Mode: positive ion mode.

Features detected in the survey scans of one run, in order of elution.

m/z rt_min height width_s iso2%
613.339 3.60 3.0e3 2 -
774.639 3.60 2.8e3 2 -
619.921 3.60 2.6e3 2 -
236.164 3.61 5.5e3 6 -
257.975 3.61 5.2e3 14 -
398.763 3.61 3.4e3 8 -
703.574 3.61 3.1e3 16 -
219.899 3.61 3.1e3 4 -
608.053 3.61 2.8e3 2 -
272.936 3.61 9.5e3 2 -
607.552 3.61 7.9e3 2 -
607.301 3.61 6.0e3 3 -
236.168 3.61 5.5e3 4 -
809.405 3.62 3.5e3 3 -
219.896 3.62 3.1e3 4 -
149.059 3.62 1.5e4 3 -
199.129 3.62 7.3e3 2 -
217.104 3.62 6.3e3 3 -
295.048 3.62 4.7e3 3 -
525.249 3.63 1.3e4 3 -
524.852 3.63 1.2e4 2 -
312.150 3.63 4.6e3 3 -
868.752 3.63 4.2e3 3 -
525.651 3.63 3.9e3 2 -
665.545 3.63 3.8e3 2 -
278.027 3.63 3.0e3 3 -
881.734 3.63 2.9e3 3 -
655.809 3.63 1.4e4 3 -
874.076 3.63 5.9e3 2 -
312.154 3.63 5.1e3 2 -
652.066 3.63 3.8e3 3 -
517.465 3.63 3.6e3 2 -
652.322 3.63 3.6e3 3 -
522.056 3.63 3.4e3 2 -
532.638 3.63 3.3e3 3 -
665.300 3.63 3.1e3 3 -
521.859 3.63 3.1e3 2 -
517.264 3.63 3.0e3 2 -
875.410 3.63 2.8e3 2 -
651.811 3.63 2.7e3 2 -
532.440 3.63 2.7e3 2 -
532.844 3.63 2.7e3 2 -
525.453 3.64 6.7e3 2 -
759.568 3.64 4.3e3 2 -
278.024 3.64 3.3e3 9 -
661.552 3.64 3.3e3 2 -
362.117 3.64 5.4e3 2 -
234.203 3.65 4.4e3 2 -
331.204 3.65 7.6e3 2 -
673.575 3.65 5.5e3 2 -
673.828 3.65 4.6e3 1 -
255.010 3.65 3.9e3 34 -
289.927 3.65 3.0e3 14 -
897.767 3.65 2.6e3 2 -
272.933 3.66 1.0e4 20 -
290.945 3.66 5.2e3 29 -
236.070 3.66 2.8e3 2 -
218.974 3.66 4.4e3 2 -
255.945 3.67 1.5e4 17 -
274.968 3.67 2.6e3 6 -
759.575 3.68 4.6e3 2 -
56.966 3.68 3.7e3 258 -
737.062 3.68 2.7e3 2 -
737.401 3.68 8.4e3 2 -
884.678 3.68 7.6e3 3 -
884.481 3.68 6.8e3 1 -
257.979 3.68 5.2e3 11 -
737.737 3.68 4.9e3 3 -
885.080 3.68 4.6e3 2 -
884.282 3.68 3.4e3 2 -
743.725 3.68 2.7e3 2 -
884.879 3.69 6.7e3 3 -
737.234 3.69 6.4e3 3 -
245.917 3.69 2.7e3 3 -
219.899 3.69 3.2e3 11 -
256.954 3.70 4.2e3 16 -
440.267 3.71 2.7e3 4 -
867.467 3.71 2.6e3 1 -
257.975 3.72 4.7e3 20 -
274.965 3.73 2.8e3 3 -
229.142 3.73 3.3e3 2 -
218.151 3.74 6.7e3 19 -
337.229 3.74 1.1e4 2 -
282.195 3.74 3.7e3 3 -
337.224 3.75 1.1e4 3 -
411.770 3.76 2.9e3 9 -
204.888 3.76 2.8e3 18 -
264.118 3.76 2.7e3 2 -
921.675 3.77 7.1e3 2 -
765.410 3.77 4.2e3 2 -
893.237 3.77 3.0e3 2 -
717.612 3.77 2.7e3 2 -
761.580 3.77 1.5e4 3 -
914.700 3.77 1.2e4 3 -
768.072 3.77 6.7e3 3 -
922.087 3.77 4.9e3 2 -
765.576 3.77 4.4e3 2 -
918.696 3.77 3.7e3 2 -
918.498 3.77 3.5e3 3 -
219.896 3.77 3.4e3 2 -
